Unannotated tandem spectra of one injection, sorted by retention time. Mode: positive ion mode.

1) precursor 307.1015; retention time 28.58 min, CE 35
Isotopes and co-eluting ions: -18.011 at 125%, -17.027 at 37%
data = [(144.953, 0.12), (163.053, 0.03), (181.066, 0.04), (211.147, 0.05), (226.075, 0.03), (228.951, 0.05), (234.846, 0.03), (240.998, 0.11), (243.187, 0.06), (253.225, 0.11), (258.982, 0.03), (260.875, 0.19), (270.943, 0.27), (272.106, 0.10), (278.277, 0.04), (279.074, 0.04), (288.973, 1.00), (289.924, 0.15)]

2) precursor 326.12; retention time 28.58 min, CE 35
data = [(145.957, 0.04), (163.959, 0.04), (210.995, 0.10), (213.113, 0.05), (228.762, 0.04), (236.129, 0.04), (253.934, 0.04), (259.775, 0.13), (268.140, 0.21), (269.148, 1.00), (270.259, 0.27), (271.999, 0.20), (280.149, 0.07), (289.252, 0.16), (289.916, 0.66), (291.118, 0.34), (308.030, 0.50), (316.686, 0.12)]

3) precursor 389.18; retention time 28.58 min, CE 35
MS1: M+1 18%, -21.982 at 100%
data = [(185.143, 0.03), (227.116, 0.43), (269.148, 0.04), (299.240, 0.56), (316.869, 0.02), (323.208, 0.03), (329.240, 0.32), (330.325, 0.06), (341.035, 0.03), (343.164, 0.06), (347.178, 0.27), (351.718, 0.06), (362.414, 0.03), (370.414, 0.09), (371.298, 1.00), (372.330, 0.04), (376.959, 0.04), (380.068, 0.44)]

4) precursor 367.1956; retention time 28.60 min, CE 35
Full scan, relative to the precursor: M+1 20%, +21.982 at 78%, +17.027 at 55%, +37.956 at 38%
data = [(151.041, 0.06), (169.134, 0.05), (187.031, 0.28), (188.129, 0.09), (204.998, 0.92), (229.219, 0.04), (247.013, 0.03), (251.185, 0.04), (259.223, 0.03), (270.958, 0.07), (277.040, 0.03), (298.179, 0.20), (306.951, 0.04), (325.295, 0.04), (331.159, 0.19), (339.279, 0.03), (349.187, 1.00), (350.220, 0.17)]

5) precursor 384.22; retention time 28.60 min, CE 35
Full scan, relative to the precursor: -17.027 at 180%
data = [(138.818, 0.04), (166.103, 0.11), (202.941, 0.04), (252.126, 0.44), (293.900, 0.14), (300.227, 0.05), (302.927, 0.06), (311.338, 0.02), (317.911, 0.07), (325.020, 0.11), (327.283, 0.02), (348.340, 0.29), (349.131, 0.26), (356.978, 0.03), (358.010, 0.03), (366.133, 1.00), (366.924, 0.19), (374.841, 0.04)]

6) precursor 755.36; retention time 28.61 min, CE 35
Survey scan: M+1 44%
data = [(575.394, 0.16), (591.364, 0.39), (593.496, 0.27), (695.381, 0.12), (701.372, 0.19), (737.379, 1.00)]

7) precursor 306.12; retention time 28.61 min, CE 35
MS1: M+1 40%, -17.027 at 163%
data = [(179.839, 0.06), (188.146, 0.02), (235.113, 0.02), (270.888, 0.47), (288.218, 0.12), (288.967, 1.00)]

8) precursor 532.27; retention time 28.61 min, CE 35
data = [(186.985, 0.34), (197.167, 0.12), (205.029, 0.35), (349.040, 1.00), (351.842, 0.62), (371.375, 0.15), (402.342, 0.20), (405.944, 0.25), (489.388, 0.30), (514.600, 0.79), (515.737, 0.12)]

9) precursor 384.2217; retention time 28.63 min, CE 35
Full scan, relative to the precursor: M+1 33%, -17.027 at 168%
data = [(201.020, 0.04), (204.950, 0.06), (222.129, 0.13), (252.146, 0.56), (288.279, 0.04), (293.019, 0.09), (294.177, 0.07), (324.230, 0.04), (324.884, 0.16), (331.118, 0.07), (338.719, 0.07), (340.383, 0.05), (348.156, 0.30), (349.111, 0.58), (361.972, 0.05), (366.098, 1.00), (367.119, 0.30), (374.933, 0.06)]

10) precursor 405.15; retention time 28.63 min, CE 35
data = [(224.902, 0.03), (243.302, 0.14), (285.140, 0.08), (307.214, 0.04), (315.142, 0.44), (316.351, 0.04), (327.360, 0.03), (345.400, 0.21), (350.927, 0.04), (354.287, 0.06), (357.057, 0.08), (362.895, 0.05), (369.082, 0.07), (382.923, 0.11), (385.069, 1.00), (387.171, 0.84), (388.234, 0.04), (395.767, 0.05)]

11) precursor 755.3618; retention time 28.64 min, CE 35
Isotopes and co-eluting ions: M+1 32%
data = [(360.858, 0.07), (502.194, 0.07), (512.660, 0.09), (534.428, 0.13), (539.546, 0.13), (543.419, 0.07), (575.564, 0.26), (584.229, 0.04), (585.309, 0.05), (593.484, 0.17), (608.370, 0.08), (627.307, 0.16), (648.189, 0.08), (656.018, 0.19), (701.896, 0.04), (737.407, 1.00), (738.575, 0.11), (743.633, 0.24)]

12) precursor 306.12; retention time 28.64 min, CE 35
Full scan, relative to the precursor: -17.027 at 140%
data = [(124.043, 0.04), (126.896, 0.03), (141.939, 0.04), (175.003, 0.04), (180.060, 0.13), (246.245, 0.04), (252.952, 0.02), (265.119, 0.03), (270.964, 1.00), (275.847, 0.03), (288.282, 0.58), (289.062, 0.87), (296.856, 0.02)]

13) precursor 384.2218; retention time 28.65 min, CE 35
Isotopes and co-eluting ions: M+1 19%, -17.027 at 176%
data = [(204.899, 0.26), (248.266, 0.06), (252.121, 0.25), (253.158, 0.28), (294.357, 0.06), (305.829, 0.06), (317.993, 0.09), (323.137, 0.02), (323.945, 0.07), (348.106, 0.30), (349.228, 1.00), (366.169, 0.81), (367.156, 0.57), (368.141, 0.04), (374.886, 0.15)]

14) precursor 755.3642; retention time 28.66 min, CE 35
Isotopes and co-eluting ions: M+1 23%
data = [(360.200, 0.12), (376.864, 0.16), (385.806, 0.23), (421.259, 0.21), (467.337, 0.17), (502.522, 0.15), (575.228, 0.62), (576.598, 0.06), (589.637, 0.21), (655.551, 0.54), (666.240, 0.10), (668.296, 0.55), (701.455, 0.19), (708.185, 0.15), (709.289, 0.41), (719.556, 0.44), (737.184, 1.00), (746.068, 0.21)]

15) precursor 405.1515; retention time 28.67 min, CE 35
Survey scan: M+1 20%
data = [(231.230, 0.08), (243.253, 0.17), (279.128, 0.05), (315.221, 0.90), (323.787, 0.07), (324.720, 0.04), (327.401, 0.06), (343.384, 0.10), (344.765, 0.04), (345.386, 0.21), (359.251, 0.08), (360.780, 0.03), (366.991, 0.05), (369.047, 0.18), (384.912, 0.77), (387.203, 1.00), (395.731, 0.03), (396.401, 0.04)]

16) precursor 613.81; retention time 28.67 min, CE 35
data = [(326.194, 0.13), (433.323, 0.19), (449.287, 0.11), (452.241, 0.15), (463.128, 0.19), (507.690, 0.16), (513.396, 0.13), (549.283, 0.20), (564.191, 0.22), (568.279, 0.29), (569.409, 0.11), (576.805, 0.22), (578.378, 0.11), (595.283, 1.00), (596.179, 0.74), (598.134, 0.22), (600.561, 0.45), (601.359, 0.22)]

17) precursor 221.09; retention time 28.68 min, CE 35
data = [(175.048, 1.00), (202.973, 0.05), (204.103, 0.05)]

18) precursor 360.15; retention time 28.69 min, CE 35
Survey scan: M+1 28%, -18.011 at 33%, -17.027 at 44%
data = [(126.993, 0.02), (162.962, 0.03), (179.980, 0.02), (198.117, 0.03), (258.735, 0.02), (271.162, 0.02), (288.931, 0.18), (307.087, 0.03), (324.298, 0.16), (325.011, 1.00), (332.344, 0.09), (341.122, 0.03), (342.105, 0.27), (342.922, 0.12), (348.838, 0.03), (351.060, 0.07)]

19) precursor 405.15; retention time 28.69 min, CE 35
data = [(241.976, 0.03), (243.148, 0.25), (274.982, 0.04), (284.934, 0.03), (312.071, 0.05), (315.312, 0.77), (316.153, 0.08), (339.320, 0.05), (345.321, 0.14), (369.209, 0.06), (375.445, 0.18), (385.035, 0.75), (386.181, 0.05), (387.238, 1.00), (388.466, 0.04), (393.007, 0.17), (396.280, 0.14)]

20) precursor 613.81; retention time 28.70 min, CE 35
data = [(286.317, 0.27), (329.058, 0.12), (433.310, 0.28), (434.373, 0.38), (451.192, 0.23), (464.392, 0.16), (485.755, 0.38), (500.162, 0.19), (515.506, 0.15), (529.523, 0.13), (533.089, 0.24), (549.060, 0.12), (559.379, 0.25), (560.126, 0.35), (567.243, 0.16), (577.171, 0.37), (595.247, 0.83), (596.292, 1.00)]

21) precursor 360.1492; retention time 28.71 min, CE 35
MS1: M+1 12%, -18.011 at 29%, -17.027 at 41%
data = [(126.845, 0.04), (133.866, 0.02), (162.888, 0.06), (180.116, 0.03), (180.882, 0.02), (198.084, 0.04), (258.312, 0.11), (269.779, 0.03), (276.144, 0.06), (288.069, 0.05), (289.024, 0.04), (314.133, 0.07), (319.827, 0.03), (325.116, 1.00), (332.289, 0.25), (342.154, 0.48), (343.031, 0.11)]

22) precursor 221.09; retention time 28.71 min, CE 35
data = [(175.083, 1.00), (203.104, 0.07), (204.092, 0.07)]

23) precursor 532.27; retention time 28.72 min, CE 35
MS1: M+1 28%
data = [(165.965, 0.22), (248.944, 0.07), (349.097, 0.33), (352.185, 0.06), (361.792, 0.10), (366.883, 0.14), (370.403, 0.07), (381.989, 0.14), (416.280, 0.07), (442.303, 0.10), (470.516, 0.12), (488.548, 0.07), (490.176, 0.08), (496.258, 0.15), (500.796, 0.11), (504.312, 0.07), (514.257, 1.00), (522.568, 0.13)]

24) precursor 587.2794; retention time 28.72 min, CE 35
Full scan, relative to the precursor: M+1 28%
data = [(203.261, 0.03), (382.244, 0.05), (395.412, 0.08), (403.483, 0.03), (415.796, 0.02), (424.459, 0.53), (425.341, 0.12), (467.109, 0.05), (497.527, 0.07), (526.563, 0.03), (533.333, 0.09), (542.295, 0.03), (551.427, 0.05), (568.422, 0.14), (569.442, 1.00), (570.396, 0.17), (578.817, 0.04)]

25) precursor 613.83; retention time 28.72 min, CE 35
data = [(207.843, 0.18), (221.109, 0.18), (415.150, 0.17), (438.313, 0.42), (450.274, 0.33), (452.303, 0.20), (469.491, 0.26), (484.469, 0.25), (508.877, 0.20), (548.523, 0.25), (554.129, 0.35), (559.529, 0.44), (565.071, 0.22), (592.343, 0.80), (595.469, 1.00), (596.397, 0.35), (601.467, 0.27), (604.397, 0.13)]

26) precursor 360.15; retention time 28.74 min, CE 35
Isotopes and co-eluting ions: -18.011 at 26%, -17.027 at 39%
data = [(180.082, 0.02), (258.852, 0.02), (287.792, 0.04), (288.904, 0.08), (306.765, 0.04), (313.972, 0.03), (324.886, 1.00), (328.678, 0.02), (331.985, 0.07), (342.026, 0.30), (343.144, 0.06), (353.987, 0.03), (356.330, 0.03)]

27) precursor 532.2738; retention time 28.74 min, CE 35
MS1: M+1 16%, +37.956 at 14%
data = [(166.177, 0.18), (204.866, 0.15), (324.283, 0.07), (348.994, 0.45), (352.018, 0.11), (367.043, 0.09), (369.963, 0.06), (396.325, 0.07), (400.261, 0.15), (436.009, 0.13), (443.192, 0.05), (444.413, 0.09), (478.194, 0.14), (496.134, 0.11), (503.902, 0.07), (504.903, 0.06), (514.339, 1.00), (515.319, 0.30)]

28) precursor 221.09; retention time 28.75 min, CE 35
data = [(144.917, 0.02), (175.017, 1.00), (203.020, 0.05), (204.066, 0.07)]

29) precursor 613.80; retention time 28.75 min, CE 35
data = [(197.957, 0.13), (403.343, 0.12), (428.033, 0.11), (434.376, 0.23), (452.397, 0.15), (470.420, 0.37), (484.297, 0.16), (488.252, 0.21), (514.846, 0.23), (532.885, 0.12), (553.154, 0.18), (564.894, 0.12), (578.357, 0.21), (587.189, 0.14), (593.414, 0.39), (595.144, 1.00), (596.482, 0.79), (598.596, 0.63)]

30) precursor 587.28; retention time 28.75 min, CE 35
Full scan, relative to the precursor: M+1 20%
data = [(347.131, 0.20), (406.195, 0.06), (424.680, 0.07), (452.279, 0.06), (569.406, 1.00), (570.436, 0.24)]

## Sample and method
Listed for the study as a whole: food metagenome, blank sample
Instrument: LTQ-FT (Thermo Fisher Scientific)
Sample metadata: food: Honey; organism: food metagenome
Data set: Untargeted metabolome analysis of foods using LC-MS (1)
